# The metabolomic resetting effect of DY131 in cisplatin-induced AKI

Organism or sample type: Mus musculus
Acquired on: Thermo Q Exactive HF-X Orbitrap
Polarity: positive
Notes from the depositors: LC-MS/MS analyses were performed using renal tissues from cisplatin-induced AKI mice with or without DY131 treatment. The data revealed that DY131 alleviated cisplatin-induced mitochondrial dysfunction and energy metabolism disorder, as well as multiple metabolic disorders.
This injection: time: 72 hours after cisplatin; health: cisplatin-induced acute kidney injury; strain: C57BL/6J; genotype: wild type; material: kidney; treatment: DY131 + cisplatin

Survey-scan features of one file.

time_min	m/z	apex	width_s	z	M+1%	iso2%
0.57	283.3	9.4e5	4	-	-	-
0.57	352.3	5.2e5	5	-	-	-
0.59	296.3	3.6e6	3	-	-	-
0.59	298.3	2.6e6	5	-	-	-
0.59	280.3	2.2e6	4	-	-	-
0.59	438.4	1.3e6	4	1	24	-
0.59	436.2	8.8e5	3	1	25	-
0.59	279.2	6.5e5	5	-	-	-
0.59	165.9	4.2e5	5	-	-	-
0.60	385.3	5.3e7	3	1	28	3
0.60	884.5	1.1e7	3	1	56	-
0.60	867.5	3.5e6	3	-	-	-
0.60	228.2	1.7e6	3	-	-	-
0.60	120.1	9.8e5	4	1	9	-
0.60	91.1	6.5e5	4	-	-	-
0.60	118.1	6.4e5	4	-	-	-
0.60	860.6	5.8e5	4	-	-	-
0.60	294.2	5.7e5	4	-	-	-
0.60	270.2	4.6e5	5	-	-	-
0.62	337.3	1.5e7	4	-	-	-
0.62	339.3	6.0e6	4	-	-	-
0.62	288.3	4.7e6	3	-	-	-
0.62	146.1	4.2e6	4	-	-	-
0.62	361.3	2.2e6	4	-	-	-
0.62	132.1	1.5e6	3	-	-	-
0.62	603.5	1.4e6	5	1	44	-
0.62	575.5	1.3e6	4	-	-	-
0.62	164.1	1.2e6	3	-	-	-
0.62	359.3	1.2e6	3	-	-	-
0.62	208.2	6.6e5	4	-	-	-
0.62	86.1	6.2e5	4	-	-	-
0.62	599.5	4.0e5	6	-	-	-
0.63	818.6	2.3e7	4	1	55	21
0.63	816.6	1.4e7	3	1	52	-
0.63	814.6	3.5e6	4	-	-	-
0.63	854.6	3.2e6	3	1	58	-
0.63	878.6	1.0e6	4	-	-	-
0.63	102.1	6.5e5	4	-	-	-
0.63	203.1	5.3e5	4	-	-	-
0.63	344.3	4.7e5	6	-	-	-
